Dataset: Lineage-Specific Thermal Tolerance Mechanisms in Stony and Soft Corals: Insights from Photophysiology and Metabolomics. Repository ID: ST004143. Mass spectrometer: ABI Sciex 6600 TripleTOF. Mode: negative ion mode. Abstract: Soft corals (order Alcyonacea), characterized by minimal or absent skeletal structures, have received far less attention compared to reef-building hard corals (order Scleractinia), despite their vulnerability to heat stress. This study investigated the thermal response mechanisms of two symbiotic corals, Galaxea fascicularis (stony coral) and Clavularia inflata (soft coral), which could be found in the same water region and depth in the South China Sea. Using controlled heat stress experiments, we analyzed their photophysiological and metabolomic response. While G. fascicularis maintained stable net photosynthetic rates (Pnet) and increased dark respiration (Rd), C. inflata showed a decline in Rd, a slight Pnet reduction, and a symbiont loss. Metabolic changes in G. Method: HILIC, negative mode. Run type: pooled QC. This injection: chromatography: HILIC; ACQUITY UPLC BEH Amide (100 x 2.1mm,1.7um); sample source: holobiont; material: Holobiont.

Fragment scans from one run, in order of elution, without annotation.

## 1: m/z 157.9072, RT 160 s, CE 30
-----
#1 61.988:100
-----

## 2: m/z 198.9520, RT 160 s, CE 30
-----
#1 43.000:100
#2 180.939:37
-----

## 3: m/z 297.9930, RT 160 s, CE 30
-----
#1 254.008:100
#2 154.932:16
-----

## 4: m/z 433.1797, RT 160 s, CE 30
-----
#1 379.164:100
#2 226.074:77
#3 397.261:72
#4 397.244:61
#5 206.045:59
#6 261.152:17
#7 70.945:9
-----

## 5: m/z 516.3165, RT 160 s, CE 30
-----
#1 466.326:100
#2 148.006:4
#3 301.983:2
-----

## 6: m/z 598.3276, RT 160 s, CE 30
-----
#1 327.233:100
#2 546.324:69
#3 548.339:32
#4 546.345:29
#5 466.326:29
#6 218.104:23
#7 328.235:22
#8 283.234:21
#9 548.377:12
#10 329.244:11
#11 284.233:8
#12 329.226:5
#13 327.212:5
#14 236.104:5
#15 501.268:4
#16 466.358:4
-----

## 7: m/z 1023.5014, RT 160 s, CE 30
-----
#1 1023.504:100
#2 397.128:9
#3 415.146:7
#4 969.498:7
#5 897.526:6
#6 897.570:5
#7 713.346:3
#8 301.211:3
#9 730.016:2
#10 897.459:2
#11 713.313:1
#12 297.175:1
#13 315.203:1
#14 287.163:1
#15 987.524:1
-----

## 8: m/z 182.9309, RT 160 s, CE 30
-----
#1 61.990:100
-----

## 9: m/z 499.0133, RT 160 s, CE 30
-----
#1 205.952:100
#2 431.011:63
#3 203.930:26
#4 163.958:23
#5 269.943:22
#6 247.969:18
#7 384.978:13
#8 187.938:12
#9 166.013:9
#10 324.952:8
#11 124.943:3
-----

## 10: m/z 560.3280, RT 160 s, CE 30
-----
#1 524.256:100
#2 508.329:58
#3 527.248:57
#4 508.347:37
#5 522.245:21
#6 510.332:18
#7 283.252:13
#8 283.261:11
#9 224.068:10
#10 373.092:8
#11 522.266:4
-----

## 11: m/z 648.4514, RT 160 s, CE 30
-----
#1 648.447:100
#2 534.164:37
#3 201.148:24
#4 566.174:17
#5 464.312:15
#6 610.170:12
#7 536.166:5
#8 201.139:4
#9 612.187:4
-----

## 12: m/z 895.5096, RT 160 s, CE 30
-----
#1 895.509:100
#2 845.576:6
-----

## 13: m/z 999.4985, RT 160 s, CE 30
-----
#1 999.503:100
#2 397.128:4
#3 945.505:4
#4 945.529:2
#5 289.174:2
#6 963.500:2
#7 655.320:1
#8 687.348:1
#9 981.534:1
#10 945.567:1
#11 275.194:1
#12 687.312:1
#13 673.323:1
#14 671.311:1
#15 669.304:1
#16 943.527:1
#17 415.147:1
#18 695.324:1
-----

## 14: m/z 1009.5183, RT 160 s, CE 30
-----
#1 1009.525:100
#2 1006.302:2
#3 999.523:1
#4 673.336:1
#5 973.527:1
#6 999.476:1
#7 973.503:1
-----

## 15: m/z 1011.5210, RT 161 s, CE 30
-----
#1 1011.528:100
#2 530.278:2
#3 973.468:1
#4 1009.521:1
#5 975.582:1
-----

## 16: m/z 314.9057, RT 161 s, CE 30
-----
#1 258.925:100
#2 144.878:25
#3 144.870:12
-----

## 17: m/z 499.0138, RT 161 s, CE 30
-----
#1 205.953:100
#2 431.008:89
#3 409.985:43
#4 247.082:22
#5 166.014:18
#6 163.948:18
#7 140.973:17
#8 249.033:17
#9 302.972:12
#10 236.070:11
#11 270.005:6
-----

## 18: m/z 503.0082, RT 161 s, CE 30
-----
#1 466.871:100
#2 129.893:15
-----

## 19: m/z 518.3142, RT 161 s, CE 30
-----
#1 466.329:100
#2 468.335:18
#3 195.977:12
#4 355.988:6
#5 301.985:6
#6 197.966:5
#7 445.933:4
#8 250.978:3
#9 125.946:3
-----

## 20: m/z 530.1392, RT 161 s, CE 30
-----
#1 480.304:100
#2 255.230:71
#3 494.220:19
#4 148.007:17
#5 480.337:6
#6 198.036:5
#7 162.018:5
#8 244.086:5
#9 201.075:4
#10 120.011:2
-----

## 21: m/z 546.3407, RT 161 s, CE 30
-----
#1 494.352:100
#2 546.349:16
#3 510.212:10
#4 496.376:10
#5 480.316:9
#6 283.235:9
#7 327.233:6
#8 327.215:5
#9 279.012:4
-----

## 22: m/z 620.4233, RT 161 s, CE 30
-----
#1 620.417:100
#2 201.147:38
#3 546.329:18
#4 327.230:15
#5 283.242:6
#6 436.272:4
#7 464.303:3
#8 436.289:2
#9 418.277:2
#10 327.254:2
#11 173.110:2
#12 593.328:2
#13 299.040:1
#14 218.101:1
-----

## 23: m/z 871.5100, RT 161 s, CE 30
-----
#1 871.511:100
#2 835.543:3
#3 625.361:3
#4 833.526:1
#5 833.413:1
#6 587.356:1
-----

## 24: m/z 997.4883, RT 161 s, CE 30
-----
#1 997.488:100
#2 871.491:7
#3 687.330:5
#4 961.514:4
#5 275.200:3
#6 415.136:3
#7 289.178:2
-----

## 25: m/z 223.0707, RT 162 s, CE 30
-----
#1 149.034:100
#2 66.000:57
#3 128.891:53
#4 182.923:47
#5 97.059:46
#6 120.972:39
#7 41.999:23
#8 184.940:16
#9 154.925:15
-----

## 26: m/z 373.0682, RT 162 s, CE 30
-----
#1 166.013:100
#2 212.054:16
#3 150.990:4
#4 107.000:3
#5 319.079:3
#6 180.028:3
-----

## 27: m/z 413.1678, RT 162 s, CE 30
-----
#1 252.134:100
#2 125.031:94
#3 155.118:39
#4 221.056:31
#5 59.011:16
-----

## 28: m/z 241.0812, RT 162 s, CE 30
-----
#1 121.026:100
#2 101.022:46
#3 87.012:21
#4 59.014:17
-----

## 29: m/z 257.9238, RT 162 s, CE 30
-----
#1 239.916:100
#2 115.035:46
#3 70.036:45
#4 97.037:32
-----

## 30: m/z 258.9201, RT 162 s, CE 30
-----
#1 240.916:100
#2 96.962:51
#3 146.864:51
#4 258.921:44
#5 43.000:41
#6 214.912:11
-----

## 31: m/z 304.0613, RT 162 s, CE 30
-----
#1 146.867:100
#2 87.970:65
#3 89.971:59
#4 72.947:23
#5 125.947:15
-----

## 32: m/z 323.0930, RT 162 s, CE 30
-----
#1 169.097:100
#2 213.087:98
#3 197.093:46
#4 153.106:40
#5 99.020:28
#6 130.089:23
#7 141.099:19
#8 156.030:14
#9 112.036:12
#10 135.091:10
#11 213.117:9
#12 140.071:8
#13 127.018:8
#14 128.893:6
#15 83.021:5
#16 241.082:5
#17 65.997:4
#18 146.865:4
#19 125.102:4
#20 265.149:3
#21 114.019:3
-----

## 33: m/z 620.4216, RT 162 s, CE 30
-----
#1 201.149:100
#2 327.229:78
#3 546.336:53
#4 218.104:18
#5 283.243:16
#6 584.176:11
#7 173.116:11
#8 436.291:10
#9 156.065:7
#10 546.314:6
#11 59.015:5
#12 140.017:3
#13 436.269:2
-----

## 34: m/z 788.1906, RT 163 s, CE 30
-----
#1 645.140:100
#2 788.199:67
#3 610.179:38
#4 609.167:37
#5 752.204:31
#6 581.158:15
#7 676.140:14
#8 659.177:12
#9 750.216:10
#10 597.182:9
#11 533.142:9
#12 628.414:8
#13 734.184:6
#14 675.179:6
#15 645.096:6
#16 610.221:6
#17 610.154:5
-----

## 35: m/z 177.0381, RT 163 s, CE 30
-----
#1 59.015:100
-----

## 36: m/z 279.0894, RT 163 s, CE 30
-----
#1 224.956:100
#2 182.935:90
#3 260.916:81
#4 65.997:74
#5 164.029:64
#6 222.986:50
-----

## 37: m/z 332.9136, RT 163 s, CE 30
-----
#1 258.922:100
#2 260.919:36
#3 214.910:5
#4 240.910:5
#5 260.939:5
-----

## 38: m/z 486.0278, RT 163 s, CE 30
-----
#1 246.981:100
#2 235.083:46
#3 203.939:43
#4 191.943:42
#5 283.268:31
#6 265.136:30
#7 112.038:29
#8 159.922:23
#9 281.011:20
#10 220.070:18
#11 203.957:9
-----

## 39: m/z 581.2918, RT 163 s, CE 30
-----
#1 581.294:100
#2 264.129:5
-----

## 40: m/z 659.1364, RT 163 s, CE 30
-----
#1 659.136:100
#2 623.174:4
#3 621.164:4
#4 547.159:4
#5 579.181:4
#6 548.145:3
#7 623.148:2
#8 562.131:2
#9 545.128:2
#10 562.158:2
#11 564.168:1
#12 519.163:1
#13 564.144:1
#14 549.171:1
#15 546.145:1
#16 657.527:1
#17 657.135:1
#18 577.158:1
#19 577.246:1
#20 549.148:1
#21 491.182:1
#22 545.149:1
-----

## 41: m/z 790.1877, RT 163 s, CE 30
-----
#1 647.137:100
#2 790.192:89
#3 609.141:30
#4 678.123:24
#5 752.207:11
#6 659.137:8
#7 610.165:8
#8 595.139:7
#9 740.281:6
#10 647.105:5
#11 646.125:5
#12 678.168:3
-----

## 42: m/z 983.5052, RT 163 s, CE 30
-----
#1 983.510:100
#2 947.535:2
#3 929.506:1
-----

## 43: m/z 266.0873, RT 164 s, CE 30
-----
#1 96.960:100
-----

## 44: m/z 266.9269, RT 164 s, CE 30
-----
#1 148.863:100
#2 177.018:82
#3 92.928:40
#4 130.894:23
#5 61.987:16
-----

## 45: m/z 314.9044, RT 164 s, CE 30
-----
#1 199.936:100
#2 258.930:85
#3 258.912:71
-----

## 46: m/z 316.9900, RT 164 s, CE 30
-----
#1 144.864:100
#2 175.051:44
-----

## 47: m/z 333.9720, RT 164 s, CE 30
-----
#1 254.005:100
#2 259.915:32
-----

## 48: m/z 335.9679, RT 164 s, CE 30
-----
#1 256.001:100
#2 254.008:59
#3 180.960:6
-----

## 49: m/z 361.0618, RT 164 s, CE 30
-----
#1 265.148:100
#2 281.112:46
#3 254.005:44
#4 325.202:37
#5 325.213:37
#6 114.059:36
#7 154.042:34
#8 148.024:25
#9 112.042:7
-----

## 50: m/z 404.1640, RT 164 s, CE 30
-----
#1 180.024:100
#2 124.942:42
#3 130.888:17
-----

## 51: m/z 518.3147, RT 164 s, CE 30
-----
#1 466.324:100
#2 468.340:17
#3 301.975:8
#4 356.971:7
#5 252.971:4
#6 144.966:3
#7 468.317:3
#8 142.970:2
-----

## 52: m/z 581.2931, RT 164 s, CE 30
-----
#1 581.280:100
#2 581.258:75
#3 581.303:42
#4 581.312:38
-----

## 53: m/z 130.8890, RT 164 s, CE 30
-----
#1 130.890:100
-----

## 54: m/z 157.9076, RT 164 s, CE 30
-----
#1 61.989:100
#2 111.914:3
#3 142.033:2
-----

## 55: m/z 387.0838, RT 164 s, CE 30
-----
#1 166.013:100
#2 315.097:63
#3 351.218:53
#4 224.099:53
#5 184.991:48
#6 162.024:45
#7 180.035:38
#8 325.051:13
-----

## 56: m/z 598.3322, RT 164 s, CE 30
-----
#1 327.230:100
#2 546.344:83
#3 283.240:16
#4 548.346:14
#5 329.245:14
#6 218.102:6
#7 328.234:4
#8 501.276:4
#9 236.116:3
#10 229.196:2
#11 329.228:2
-----

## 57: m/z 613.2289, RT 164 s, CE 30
-----
#1 613.226:100
#2 555.286:67
#3 356.989:66
#4 374.997:8
#5 577.245:6
#6 180.922:4
#7 240.942:4
#8 264.947:3
#9 210.929:3
#10 138.911:2
#11 546.335:2
#12 358.975:2
#13 282.958:1
-----

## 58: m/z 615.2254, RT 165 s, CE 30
-----
#1 615.224:100
#2 358.987:65
#3 555.277:59
#4 577.235:13
#5 565.371:9
#6 579.262:8
#7 613.237:5
#8 577.248:5
#9 557.299:5
#10 212.932:4
#11 376.980:4
#12 490.332:3
#13 284.948:2
#14 613.209:2
#15 577.271:2
#16 358.008:1
-----

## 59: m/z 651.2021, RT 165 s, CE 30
-----
#1 615.223:100
#2 613.224:50
#3 358.986:10
#4 356.986:5
-----

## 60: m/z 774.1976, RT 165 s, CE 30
-----
#1 662.157:100
#2 645.147:57
#3 736.218:43
#4 738.228:26
#5 774.208:18
#6 686.360:11
#7 661.162:9
#8 738.326:7
#9 630.147:7
#10 613.183:6
#11 626.176:5
#12 625.172:5
#13 662.229:4
#14 660.027:4
#15 623.178:4
#16 688.369:4
#17 661.136:4
#18 718.199:3
#19 656.466:3
#20 625.200:3
-----
